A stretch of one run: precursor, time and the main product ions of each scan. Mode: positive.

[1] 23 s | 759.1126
Intense (> 30 %) | 622.0289, 121.0644
Moderate (10–30 %) | 623.0305, 138.0913
Faint (≤ 10 %) | 624.0372, 540.0070, 139.0937, 122.0673

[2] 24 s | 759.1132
Intense (> 30 %) | 622.0284, 121.0642
Moderate (10–30 %) | 623.0317, 138.0910
Faint (≤ 10 %) | 624.0342, 540.0038, 122.0681

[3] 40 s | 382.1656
Intense (> 30 %) | 220.0471, 202.0385, 184.0284
Moderate (10–30 %) | 283.0950
Faint (≤ 10 %) | 301.1015, 255.0997, 221.0566, 203.0410, 185.0315, 174.0443, 166.0594, 156.0326, 138.0218, 84.9603

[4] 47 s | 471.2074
Intense (> 30 %) | 223.0704, 195.0762
Moderate (10–30 %) | 322.1378, 224.0770, 196.0805, 132.0681
Faint (≤ 10 %) | 294.1454, 232.1431, 225.0782, 177.0658

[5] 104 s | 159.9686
Intense (> 30 %) | 144.0799, 143.0726
Moderate (10–30 %) | 117.0707, 115.0530
Faint (≤ 10 %) | 155.0603, 146.0595, 145.0825, 145.0636, 128.0492, 127.0553, 118.0619, 116.9885, 116.0556, 91.0522

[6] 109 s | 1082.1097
Intense (> 30 %) | 144.0804
Moderate (10–30 %) | 161.1077, 145.0836
Faint (≤ 10 %) | 143.0728

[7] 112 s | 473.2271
Intense (> 30 %) | 223.0713, 195.0754
Moderate (10–30 %) | 294.1440, 116.0700
Faint (≤ 10 %) | 322.1426, 232.1432, 224.0738, 213.0878, 179.0801, 133.0729

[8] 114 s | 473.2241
Intense (> 30 %) | 223.0706, 195.0763
Moderate (10–30 %) | 294.1430, 224.0732, 196.0827, 116.0708
Faint (≤ 10 %) | 322.1391, 232.1435, 225.0820, 213.0885, 122.0595, 121.0766, 72.0796

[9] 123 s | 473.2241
Intense (> 30 %) | 223.0708, 195.0760
Moderate (10–30 %) | 294.1451, 224.0742, 116.0707
Faint (≤ 10 %) | 322.1395, 196.0791, 179.0803, 167.0823, 166.0500, 120.0453

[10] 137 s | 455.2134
Intense (> 30 %) | 223.0706, 195.0762
Moderate (10–30 %) | 224.0735, 116.0697
Faint (≤ 10 %) | 322.1394, 294.1453, 232.1425, 213.0860, 196.0782, 179.0804, 167.0813, 166.0485, 161.0704, 133.0767, 122.0591

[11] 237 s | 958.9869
Intense (> 30 %) | 430.2275
Moderate (10–30 %) | 431.2303, 295.1406, 229.1184
Faint (≤ 10 %) | 955.5894, 758.4093, 657.3278, 641.3146, 544.3173, 543.3170, 446.2422, 442.2616, 432.2314, 426.2416, 413.2033, 412.2167, 384.2220, 375.2007, 342.1216, 333.1800, 329.1756, 316.1491, 313.1503, 262.1185, 246.1451, 234.1236, 230.1191, 228.1342, 216.0975, 212.1032, 189.0851, 185.0923, 173.0941, 129.1023, 101.0701, 70.0631

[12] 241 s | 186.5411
Intense (> 30 %) | 174.0248, 165.0201, 147.0092
Moderate (10–30 %) | 183.0305, 181.0644, 156.0137, 152.0606
Faint (≤ 10 %) | 175.0302, 170.0677, 169.0634, 166.0277, 160.0297, 154.0723, 153.0687, 142.0172, 140.0105, 138.0038, 137.0231, 133.0108, 118.0412, 115.0534, 112.9971, 84.9595

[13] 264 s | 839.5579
Intense (> 30 %) | 626.4308, 625.4268, 513.3488, 512.3434, 494.3336, 399.2624, 286.1758, 215.1392
Moderate (10–30 %) | 607.4233, 484.3490, 441.3053, 423.2979, 400.2605, 381.2492, 328.2226, 310.2155, 298.2138, 86.0965
Faint (≤ 10 %) | 839.5534, 627.4245, 597.4328, 580.4116, 514.3459, 496.3354, 495.3365, 485.3604, 424.3025, 411.2994, 382.2417, 372.2656, 311.2191, 253.1954, 227.1731, 216.1460, 199.1785, 186.1336

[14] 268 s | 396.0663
Intense (> 30 %) | 363.0382, 345.0309, 327.0152, 309.0049, 271.0598
Moderate (10–30 %) | 272.0642, 131.0492
Faint (≤ 10 %) | 364.0495, 356.0199, 337.0314, 328.0233, 310.0098, 273.0633, 243.0640, 215.0697, 206.9937, 163.0755, 160.9895, 153.0175, 147.1178, 145.1000, 137.0602, 93.0710

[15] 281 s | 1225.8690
Intense (> 30 %) | 373.2743, 355.2618
Moderate (10–30 %) | 391.2829, 374.2768, 356.2679
Faint (≤ 10 %) | 818.5826, 817.5776, 800.5807, 799.5720, 511.1240, 431.2726, 409.1823, 392.2860

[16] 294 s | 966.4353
Intense (> 30 %) | 397.2718, 357.2810
Moderate (10–30 %) | 415.2812, 398.2747, 358.2807
Faint (≤ 10 %) | 966.4312, 807.5692, 589.2792, 511.1957, 495.2465, 493.2000, 417.2826, 416.2874, 399.2791, 379.2628, 359.2836, 355.2661, 217.1173, 120.0801

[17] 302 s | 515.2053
Intense (> 30 %) | 142.9373
Moderate (10–30 %) | 515.2029, 395.2538
Faint (≤ 10 %) | 396.2566, 241.1270, 202.0534, 137.0567, 95.0877

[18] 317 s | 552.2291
Intense (> 30 %) | 529.2136, 511.2022, 493.1929, 431.2453, 413.2358, 395.2256
Moderate (10–30 %) | 512.2057, 494.1953, 432.2535, 414.2375, 396.2286
Faint (≤ 10 %) | 530.2180, 513.2031, 495.1872, 475.1884, 449.2601, 417.2677, 417.1205, 415.2411, 413.1380, 411.2231, 397.2334, 357.2768, 349.0634, 331.0506, 272.9932, 201.1639, 189.1613, 175.1458, 163.1478, 161.1333, 149.1320, 147.1172, 136.9214, 135.1158, 107.0847

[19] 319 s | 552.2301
Intense (> 30 %) | 529.2131, 511.2033, 493.1939, 413.2361, 395.2261
Moderate (10–30 %) | 547.2229, 530.2178, 513.2045, 512.2061, 494.1946, 432.2518, 431.2457, 414.2405, 396.2253
Faint (≤ 10 %) | 548.2262, 532.2172, 531.2156, 529.1459, 496.1969, 495.1928, 475.1829, 449.2550, 417.1241, 415.2454, 411.2191, 397.2736, 397.2289, 358.2761, 357.2823, 287.1318, 201.1642, 175.1478, 175.1056

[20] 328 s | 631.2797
Intense (> 30 %) | 631.2792, 365.1379, 347.1280, 329.1185
Moderate (10–30 %) | 509.2155, 508.2115, 506.2015, 452.1871, 359.1258, 348.1298, 330.1200
Faint (≤ 10 %) | 629.3991, 587.2888, 510.2171, 507.2020, 462.2093, 453.1897, 401.1385, 400.1288, 383.1296, 378.1405, 377.1375, 367.1465, 366.1426, 349.1322, 341.1196, 331.1284, 323.2352, 303.1734, 180.1020, 140.0683

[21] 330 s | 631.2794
Intense (> 30 %) | 629.4020
Moderate (10–30 %) | 631.2797, 605.2968
Faint (≤ 10 %) | 508.2075, 347.1265, 329.1253

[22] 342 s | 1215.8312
Intense (> 30 %) | 824.5425, 823.5389
Moderate (10–30 %) | 825.5447
Faint (≤ 10 %) | 826.5479, 805.5309

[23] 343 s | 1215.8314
Intense (> 30 %) | 824.5427, 823.5389
Moderate (10–30 %) | 825.5456, 822.5276, 821.5235
Faint (≤ 10 %) | 827.5320, 826.5443

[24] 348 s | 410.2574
Intense (> 30 %) | 373.2703, 355.2617, 310.2620, 309.2549, 215.1776, 201.1634, 199.1446, 161.1335, 147.1150, 145.1009, 135.1138, 133.0995
Moderate (10–30 %) | 327.2659, 325.2481, 295.1188, 146.1050

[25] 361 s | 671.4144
Intense (> 30 %) | 671.4138
Faint (≤ 10 %) | 157.0447, 140.0693, 139.1101, 107.0858

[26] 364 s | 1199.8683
Intense (> 30 %) | 415.2828
Moderate (10–30 %) | 807.5751, 433.2932, 416.2862
Faint (≤ 10 %) | 809.5816, 808.5789, 434.2968, 417.2892

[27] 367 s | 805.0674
Intense (> 30 %) | 415.2824, 413.2668
Moderate (10–30 %) | 433.2933, 416.2862, 414.2705, 357.2796
Faint (≤ 10 %) | 608.9216, 608.4195, 434.2973, 417.2898, 358.2830

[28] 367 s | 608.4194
Intense (> 30 %) | 449.2589, 431.2486, 357.2796
Moderate (10–30 %) | 450.2619, 447.2437, 432.2520, 429.2318, 358.2834
Faint (≤ 10 %) | 468.2716, 467.2686, 465.2543, 451.2576, 448.2444, 430.2349, 413.2352, 412.2726, 411.2667, 410.2588, 403.2696, 402.2586, 359.2837, 339.2688, 321.2570, 275.2018, 261.1862, 247.1711, 243.2121, 221.1536, 215.1798, 201.1640, 195.1376, 175.1494, 161.1347, 149.1317, 147.1160, 135.1166

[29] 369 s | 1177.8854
Intense (> 30 %) | 357.2790
Moderate (10–30 %) | 375.2899, 358.2827
Faint (≤ 10 %) | 786.5941, 785.5924, 376.2930, 359.2841, 339.2690

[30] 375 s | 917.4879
Intense (> 30 %) | 917.4888

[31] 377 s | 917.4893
Intense (> 30 %) | 917.4926
Faint (≤ 10 %) | 789.9949

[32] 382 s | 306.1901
Intense (> 30 %) | 304.2990, 212.2372, 91.0542
Moderate (10–30 %) | 213.2406, 92.0565

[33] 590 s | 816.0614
Intense (> 30 %) | 816.0587
Faint (≤ 10 %) | 814.5518, 813.6564, 407.0087, 123.0405

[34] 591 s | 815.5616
Intense (> 30 %) | 815.5613
Faint (≤ 10 %) | 355.0745, 349.1708

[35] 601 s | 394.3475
Intense (> 30 %) | 394.3496
Moderate (10–30 %) | 322.2508
Faint (≤ 10 %) | 379.3179, 134.0963

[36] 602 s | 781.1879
Intense (> 30 %) | 781.1874
Faint (≤ 10 %) | 779.5526, 373.1051, 367.1699, 361.0211, 357.0656, 356.0746, 355.0689, 301.0649, 300.0681, 299.0736, 287.0103, 285.0089, 281.0425, 269.0004, 267.9971, 249.1031, 223.0670, 195.0968, 161.0182

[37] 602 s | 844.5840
Intense (> 30 %) | 844.5854
Moderate (10–30 %) | 784.1851, 783.1885
Faint (≤ 10 %) | 785.1773, 782.2086, 781.1822, 237.1071, 179.0726, 175.1307

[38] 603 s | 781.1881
Intense (> 30 %) | 781.1873
Faint (≤ 10 %) | 429.0887, 360.0255, 359.0231, 357.0643, 356.0663, 355.0707, 353.1562, 301.0577, 300.0636, 299.0660, 291.2260, 287.0150, 285.0099, 283.0505, 281.0519, 225.0665, 224.0583, 223.0628, 197.0730, 149.0433, 137.0565

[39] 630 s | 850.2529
Intense (> 30 %) | 356.0692, 355.0717
Moderate (10–30 %) | 429.0869, 372.0999, 371.1002, 359.0264, 357.0671, 341.0154, 299.0598, 286.0100, 281.0510, 223.0629
Faint (≤ 10 %) | 445.1173, 431.0878, 430.0876, 415.0351, 373.0999, 361.0265, 360.0271, 359.0735, 342.0177, 302.0565, 301.0620, 300.0611, 298.0813, 297.0820, 287.0092, 285.0097, 282.0520, 266.9966, 239.0936, 225.0417, 224.0647, 207.0296, 167.0613, 149.0449

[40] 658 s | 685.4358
Intense (> 30 %) | 685.4350
Moderate (10–30 %) | 683.6357, 197.0826, 195.0995, 123.0399
Faint (≤ 10 %) | 683.4301, 523.2739, 441.2079, 367.1698, 341.1586, 297.1347, 293.1412, 267.1202, 237.1012, 209.0817, 181.0810, 137.0580

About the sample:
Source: Acinonyx jubatus
Mass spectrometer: maXis
Material: feces
Treatment: original diet (Special Beef)
Health: unhealthy
Method: C18 positive ESI maXis
Study: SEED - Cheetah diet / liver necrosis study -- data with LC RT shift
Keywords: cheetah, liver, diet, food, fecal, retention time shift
